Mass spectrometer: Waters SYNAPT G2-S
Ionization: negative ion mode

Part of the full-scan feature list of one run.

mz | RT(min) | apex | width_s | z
330.839 | 13.94 | 2.3e2 | 8 | -
392.884 | 13.94 | 2.3e2 | 10 | -
444.866 | 13.95 | 9.2e2 | 7 | -
200.881 | 13.95 | 7.8e2 | 11 | -
330.881 | 13.95 | 5.4e2 | 11 | -
400.867 | 13.95 | 5.3e2 | 11 | -
292.926 | 13.95 | 5.0e2 | 11 | -
330.899 | 13.95 | 4.7e2 | 22 | -
339.867 | 13.95 | 4.4e2 | 11 | -
536.842 | 13.95 | 4.4e2 | 13 | -
150.938 | 13.95 | 3.5e2 | 29 | -
396.891 | 13.97 | 1.0e3 | 22 | -
332.880 | 13.97 | 8.2e2 | 13 | -
164.927 | 13.97 | 5.0e2 | 7 | -
286.875 | 13.97 | 4.1e2 | 11 | -
334.876 | 13.97 | 3.2e2 | 11 | -
464.879 | 13.97 | 3.1e2 | 6 | -
264.893 | 13.97 | 3.1e2 | 12 | -
260.916 | 13.99 | 8.2e2 | 8 | -
462.837 | 13.99 | 7.4e2 | 11 | -
530.826 | 13.99 | 6.9e2 | 10 | -
398.887 | 13.99 | 6.0e2 | 20 | -
526.849 | 13.99 | 5.5e2 | 11 | -
484.819 | 13.99 | 5.0e2 | 14 | -
360.875 | 13.99 | 4.3e2 | 9 | -
464.834 | 13.99 | 3.7e2 | 11 | -
494.808 | 13.99 | 3.4e2 | 11 | -
162.955 | 13.99 | 3.3e2 | 18 | -
598.811 | 13.99 | 3.2e2 | 10 | -
255.230 | 13.99 | 3.2e2 | 11 | -
562.796 | 13.99 | 3.1e2 | 8 | -
310.886 | 14.01 | 8.1e2 | 5 | -
524.807 | 14.01 | 7.4e2 | 10 | -
294.890 | 14.01 | 5.4e2 | 9 | -
460.856 | 14.01 | 5.1e2 | 13 | -
226.966 | 14.01 | 5.0e2 | 14 | -
434.805 | 14.01 | 4.8e2 | 5 | -
412.822 | 14.01 | 4.5e2 | 5 | -
594.835 | 14.01 | 4.4e2 | 12 | -
480.810 | 14.01 | 4.4e2 | 8 | -
656.805 | 14.01 | 4.3e2 | 5 | -
512.811 | 14.01 | 4.3e2 | 8 | -
546.817 | 14.01 | 4.3e2 | 4 | -
257.919 | 14.01 | 4.1e2 | 12 | -
354.858 | 14.01 | 3.6e2 | 10 | -
396.845 | 14.01 | 3.6e2 | 11 | -
624.761 | 14.01 | 3.3e2 | 6 | -
323.867 | 14.01 | 3.2e2 | 9 | -
362.875 | 14.01 | 2.7e2 | 17 | -
390.873 | 14.02 | 1.5e3 | 6 | -
208.870 | 14.02 | 1.4e3 | 4 | -
278.897 | 14.02 | 1.4e3 | 5 | -
270.869 | 14.02 | 1.3e3 | 4 | -
194.924 | 14.02 | 1.3e3 | 6 | -
314.859 | 14.02 | 1.3e3 | 5 | -
102.934 | 14.02 | 1.3e3 | 6 | -
458.860 | 14.02 | 1.3e3 | 9 | -
189.932 | 14.02 | 1.2e3 | 4 | -
520.831 | 14.02 | 1.2e3 | 6 | -
146.923 | 14.02 | 1.2e3 | 6 | -
414.788 | 14.02 | 1.1e3 | 4 | -
470.817 | 14.02 | 1.1e3 | 8 | -
306.910 | 14.02 | 1.0e3 | 5 | -
588.818 | 14.02 | 1.0e3 | 7 | -
222.868 | 14.02 | 9.0e2 | 4 | -
234.887 | 14.02 | 8.9e2 | 8 | -
196.906 | 14.02 | 8.3e2 | 9 | -
278.877 | 14.02 | 8.3e2 | 6 | -
275.899 | 14.02 | 7.6e2 | 4 | -
608.787 | 14.02 | 7.6e2 | 4 | -
254.840 | 14.02 | 7.5e2 | 4 | -
145.941 | 14.02 | 7.1e2 | 4 | -
114.989 | 14.02 | 7.1e2 | 8 | -
606.790 | 14.02 | 7.1e2 | 6 | -
542.782 | 14.02 | 7.0e2 | 4 | -
280.893 | 14.02 | 6.9e2 | 4 | -
392.869 | 14.02 | 6.6e2 | 7 | -
337.862 | 14.02 | 6.6e2 | 4 | -
104.929 | 14.02 | 5.6e2 | 5 | -
256.836 | 14.02 | 5.6e2 | 4 | -
280.858 | 14.02 | 5.4e2 | 6 | -
148.919 | 14.02 | 5.2e2 | 7 | -
212.846 | 14.02 | 4.9e2 | 4 | -
544.820 | 14.02 | 4.7e2 | 10 | -
290.934 | 14.02 | 4.6e2 | 5 | -
101.952 | 14.02 | 3.9e2 | 4 | -
626.765 | 14.02 | 3.7e2 | 5 | -
422.847 | 14.02 | 3.5e2 | 9 | -
496.773 | 14.02 | 3.5e2 | 4 | -
442.818 | 14.02 | 3.2e2 | 4 | -
422.812 | 14.02 | 3.0e2 | 6 | -
282.875 | 14.02 | 2.6e2 | 7 | -
658.802 | 14.02 | 2.4e2 | 13 | -
151.924 | 14.02 | 2.2e2 | 20 | -
236.869 | 14.02 | 2.2e2 | 15 | -
452.844 | 14.04 | 1.1e3 | 6 | -
338.859 | 14.04 | 9.0e2 | 4 | -
308.906 | 14.04 | 8.1e2 | 10 | -
328.858 | 14.04 | 7.4e2 | 7 | -
544.779 | 14.04 | 7.1e2 | 5 | -
254.859 | 14.04 | 6.2e2 | 6 | -
590.815 | 14.04 | 6.1e2 | 6 | -
310.864 | 14.04 | 5.0e2 | 5 | -
262.912 | 14.04 | 4.8e2 | 8 | -
476.834 | 14.04 | 4.6e2 | 12 | -
152.916 | 14.04 | 4.5e2 | 18 | -
478.829 | 14.04 | 4.2e2 | 8 | -
510.809 | 14.04 | 4.0e2 | 8 | -
462.805 | 14.04 | 3.5e2 | 7 | -
580.790 | 14.04 | 3.3e2 | 6 | -
526.807 | 14.04 | 3.3e2 | 8 | -
480.776 | 14.04 | 3.2e2 | 6 | -
676.775 | 14.04 | 3.0e2 | 4 | -
456.822 | 14.04 | 2.5e2 | 5 | -
282.854 | 14.04 | 2.3e2 | 5 | -
342.835 | 14.06 | 1.4e3 | 5 | -
146.939 | 14.06 | 1.4e3 | 5 | -
102.949 | 14.06 | 1.2e3 | 7 | -
394.851 | 14.06 | 8.9e2 | 9 | -
340.836 | 14.06 | 8.2e2 | 4 | -
102.972 | 14.06 | 6.5e2 | 13 | -
454.817 | 14.06 | 5.5e2 | 8 | -
592.793 | 14.06 | 5.4e2 | 9 | -
438.850 | 14.06 | 4.8e2 | 10 | -
262.857 | 14.06 | 4.0e2 | 7 | -
540.778 | 14.06 | 3.8e2 | 7 | -
518.829 | 14.06 | 3.7e2 | 6 | -
294.885 | 14.06 | 3.6e2 | 9 | -
336.857 | 14.06 | 3.3e2 | 22 | -
246.886 | 14.06 | 2.9e2 | 13 | -
195.913 | 14.06 | 2.6e2 | 25 | -
422.884 | 14.06 | 2.4e2 | 8 | -
372.900 | 14.07 | 1.5e3 | 8 | -
392.850 | 14.07 | 1.5e3 | 7 | -
502.859 | 14.07 | 1.0e3 | 5 | -
276.896 | 14.07 | 9.3e2 | 6 | -
278.914 | 14.07 | 5.9e2 | 10 | -
522.809 | 14.07 | 5.8e2 | 8 | -
544.792 | 14.07 | 5.6e2 | 6 | -
586.817 | 14.07 | 5.1e2 | 6 | -
638.831 | 14.07 | 4.6e2 | 8 | -
388.872 | 14.07 | 4.6e2 | 10 | -
118.966 | 14.07 | 4.6e2 | 17 | -
524.847 | 14.07 | 4.3e2 | 5 | -
450.840 | 14.07 | 3.9e2 | 6 | -
180.911 | 14.07 | 3.6e2 | 23 | -
478.806 | 14.07 | 3.5e2 | 9 | -
132.926 | 14.07 | 3.2e2 | 8 | -
134.960 | 14.07 | 2.8e2 | 10 | -
612.773 | 14.07 | 2.2e2 | 13 | -
508.876 | 14.09 | 1.1e3 | 10 | -
308.890 | 14.09 | 1.0e3 | 6 | -
512.852 | 14.09 | 9.6e2 | 10 | -
376.878 | 14.09 | 7.2e2 | 7 | -
570.848 | 14.09 | 6.6e2 | 10 | -
506.834 | 14.09 | 5.7e2 | 8 | -
456.860 | 14.09 | 5.3e2 | 6 | -
178.949 | 14.09 | 5.1e2 | 13 | -
574.822 | 14.09 | 5.1e2 | 6 | -
354.897 | 14.09 | 4.4e2 | 12 | -
590.791 | 14.09 | 4.1e2 | 5 | -
86.977 | 14.09 | 4.1e2 | 12 | -
243.948 | 14.09 | 3.2e2 | 6 | -
292.891 | 14.09 | 2.8e2 | 10 | -
278.858 | 14.09 | 2.7e2 | 8 | -
292.916 | 14.09 | 2.5e2 | 9 | -
706.715 | 14.09 | 2.3e2 | 5 | -
444.866 | 14.12 | 1.2e3 | 10 | -
576.863 | 14.12 | 6.5e2 | 9 | -
382.895 | 14.12 | 6.4e2 | 17 | -
664.797 | 14.12 | 4.3e2 | 11 | -
642.810 | 14.12 | 2.8e2 | 6 | -
224.938 | 14.14 | 9.3e2 | 19 | -
582.880 | 14.14 | 6.5e2 | 17 | -
208.961 | 14.14 | 5.8e2 | 7 | -
248.901 | 14.14 | 3.4e2 | 14 | -
648.826 | 14.14 | 3.4e2 | 8 | -
428.898 | 14.14 | 2.8e2 | 6 | -
518.868 | 14.15 | 6.7e2 | 14 | -
580.839 | 14.15 | 5.8e2 | 14 | -
134.866 | 14.15 | 3.4e2 | 26 | -
314.907 | 14.15 | 3.1e2 | 11 | -
384.874 | 14.15 | 2.6e2 | 15 | -
730.704 | 14.15 | 2.4e2 | 7 | -
284.932 | 14.15 | 2.1e2 | 15 | -
634.793 | 14.17 | 2.3e2 | 10 | -
159.894 | 14.17 | 2.1e2 | 20 | -
514.892 | 14.19 | 7.5e2 | 16 | -
292.926 | 14.19 | 6.0e2 | 19 | -
167.918 | 14.19 | 2.4e2 | 12 | -
446.905 | 14.21 | 9.5e2 | 16 | -
132.868 | 14.21 | 3.2e2 | 24 | -
218.982 | 14.21 | 2.9e2 | 15 | -
246.920 | 14.21 | 2.6e2 | 8 | -
321.857 | 14.21 | 2.4e2 | 14 | -
559.789 | 14.21 | 2.4e2 | 9 | -
654.842 | 14.21 | 2.2e2 | 15 | -
172.958 | 14.21 | 2.2e2 | 14 | -
392.885 | 14.22 | 3.3e2 | 13 | -
656.883 | 14.22 | 2.3e2 | 10 | -
384.935 | 14.24 | 1.2e3 | 17 | -
450.882 | 14.24 | 8.0e2 | 17 | -
360.913 | 14.24 | 6.0e2 | 13 | -
274.885 | 14.24 | 2.9e2 | 12 | -
702.787 | 14.24 | 2.3e2 | 12 | -
452.867 | 14.24 | 2.2e2 | 8 | -
588.896 | 14.26 | 5.3e2 | 10 | -
271.875 | 14.26 | 3.0e2 | 12 | -
237.871 | 14.26 | 2.3e2 | 11 | -
468.853 | 14.26 | 2.2e2 | 35 | -
520.909 | 14.27 | 7.0e2 | 18 | -
586.857 | 14.27 | 4.6e2 | 15 | -
254.917 | 14.27 | 3.5e2 | 15 | -
298.943 | 14.27 | 2.6e2 | 15 | -
452.921 | 14.30 | 1.0e3 | 18 | -
186.929 | 14.30 | 4.3e2 | 17 | -
240.871 | 14.30 | 2.6e2 | 29 | -
476.842 | 14.32 | 2.8e2 | 10 | -
650.764 | 14.32 | 2.6e2 | 18 | -
602.827 | 14.34 | 6.3e2 | 23 | -
368.890 | 14.35 | 3.2e2 | 25 | -
582.779 | 14.35 | 2.7e2 | 20 | -
670.811 | 14.35 | 2.6e2 | 5 | -
195.910 | 14.37 | 3.0e2 | 10 | -
278.855 | 14.37 | 2.5e2 | 15 | -
634.800 | 14.37 | 2.4e2 | 19 | -
266.870 | 14.39 | 3.6e2 | 9 | -
175.960 | 14.39 | 3.3e2 | 8 | -
734.724 | 14.41 | 3.2e2 | 10 | -
274.881 | 14.41 | 3.1e2 | 15 | -
196.907 | 14.41 | 3.0e2 | 16 | -
514.792 | 14.41 | 2.2e2 | 17 | -
328.885 | 14.41 | 2.1e2 | 14 | -
598.852 | 14.42 | 2.8e2 | 11 | -
393.852 | 14.42 | 2.5e2 | 8 | -
254.928 | 14.42 | 2.3e2 | 20 | -
490.808 | 14.42 | 2.2e2 | 17 | -
402.839 | 14.42 | 2.1e2 | 7 | -
478.804 | 14.46 | 3.5e2 | 9 | -
331.879 | 14.46 | 2.9e2 | 20 | -
183.913 | 14.46 | 2.6e2 | 24 | -
496.797 | 14.46 | 2.6e2 | 29 | -
618.793 | 14.46 | 2.4e2 | 10 | -
296.843 | 14.49 | 4.5e2 | 10 | -
460.802 | 14.49 | 3.2e2 | 29 | -
696.737 | 14.49 | 3.1e2 | 15 | -
222.900 | 14.49 | 2.2e2 | 14 | -
550.809 | 14.49 | 2.2e2 | 15 | -
560.762 | 14.50 | 4.7e2 | 28 | -
409.821 | 14.50 | 3.8e2 | 7 | -
660.720 | 14.50 | 3.5e2 | 19 | -
538.781 | 14.50 | 3.3e2 | 21 | -
448.843 | 14.50 | 2.6e2 | 10 | -
379.821 | 14.50 | 2.4e2 | 12 | -
612.784 | 14.52 | 9.1e2 | 18 | -
498.825 | 14.52 | 5.8e2 | 23 | -
206.851 | 14.52 | 4.3e2 | 14 | -
780.689 | 14.52 | 3.1e2 | 29 | -
230.883 | 14.52 | 2.4e2 | 6 | -
248.860 | 14.52 | 2.2e2 | 8 | -
524.746 | 14.52 | 2.2e2 | 14 | -
408.787 | 14.54 | 2.6e2 | 24 | -
608.707 | 14.54 | 2.6e2 | 24 | -
278.859 | 14.54 | 2.3e2 | 15 | -
308.863 | 14.57 | 5.7e2 | 24 | -
410.825 | 14.57 | 3.7e2 | 8 | -
388.840 | 14.57 | 2.4e2 | 16 | -
424.789 | 14.57 | 2.2e2 | 7 | -
578.735 | 14.57 | 2.1e2 | 7 | -
280.872 | 14.59 | 2.6e2 | 10 | -
167.917 | 14.59 | 2.4e2 | 13 | -
192.929 | 14.59 | 2.3e2 | 19 | -
398.792 | 14.59 | 2.3e2 | 15 | -
576.736 | 14.61 | 7.4e2 | 27 | -
296.845 | 14.61 | 7.4e2 | 14 | -
152.914 | 14.61 | 4.5e2 | 17 | -
628.749 | 14.61 | 4.4e2 | 17 | -
634.766 | 14.61 | 3.2e2 | 27 | -
638.708 | 14.61 | 2.9e2 | 6 | -
702.752 | 14.61 | 2.8e2 | 23 | -
474.812 | 14.61 | 2.6e2 | 18 | -
372.806 | 14.61 | 2.5e2 | 22 | -
476.775 | 14.62 | 7.3e2 | 26 | -
408.791 | 14.62 | 3.0e2 | 14 | -
664.799 | 14.62 | 2.8e2 | 34 | -
328.884 | 14.62 | 2.7e2 | 13 | -
252.840 | 14.62 | 2.1e2 | 5 | -
310.861 | 14.64 | 2.9e2 | 20 | -
546.796 | 14.64 | 2.3e2 | 10 | -
330.806 | 14.64 | 2.2e2 | 16 | -
334.878 | 14.64 | 2.1e2 | 12 | -
462.878 | 14.67 | 3.0e2 | 12 | -
524.849 | 14.67 | 2.6e2 | 21 | -
402.843 | 14.67 | 2.5e2 | 8 | -
404.845 | 14.67 | 2.2e2 | 13 | -
568.780 | 14.67 | 2.1e2 | 9 | -
592.834 | 14.67 | 2.1e2 | 15 | -
409.824 | 14.69 | 4.3e2 | 16 | -
540.720 | 14.69 | 3.7e2 | 25 | -
577.735 | 14.69 | 3.4e2 | 26 | -
448.843 | 14.69 | 2.8e2 | 11 | -
246.885 | 14.69 | 2.5e2 | 15 | -
478.810 | 14.70 | 4.2e2 | 18 | -
566.817 | 14.70 | 3.1e2 | 7 | -
500.789 | 14.70 | 2.7e2 | 29 | -
322.825 | 14.70 | 2.5e2 | 19 | -
114.989 | 14.70 | 2.3e2 | 16 | -
676.696 | 14.72 | 2.7e2 | 9 | -
470.791 | 14.72 | 2.6e2 | 29 | -
432.805 | 14.72 | 2.4e2 | 16 | -
766.659 | 14.72 | 2.1e2 | 33 | -
352.860 | 14.74 | 3.8e2 | 18 | -
578.734 | 14.74 | 3.1e2 | 13 | -
292.835 | 14.74 | 2.8e2 | 24 | -
238.931 | 14.74 | 2.3e2 | 11 | -
332.883 | 14.74 | 2.2e2 | 10 | -
706.687 | 14.74 | 2.2e2 | 5 | -
167.912 | 14.75 | 4.2e2 | 13 | -
476.839 | 14.75 | 3.5e2 | 11 | -
227.877 | 14.75 | 2.3e2 | 29 | -
242.892 | 14.75 | 2.2e2 | 20 | -
574.737 | 14.75 | 2.1e2 | 7 | -
296.828 | 14.79 | 2.6e2 | 9 | -
592.734 | 14.79 | 2.6e2 | 35 | -
196.909 | 14.79 | 2.5e2 | 9 | -
278.859 | 14.79 | 2.2e2 | 9 | -
338.860 | 14.82 | 2.8e2 | 31 | -
156.894 | 14.89 | 2.3e2 | 15 | -
528.821 | 14.90 | 7.4e2 | 10 | -
388.837 | 14.92 | 2.3e2 | 11 | -
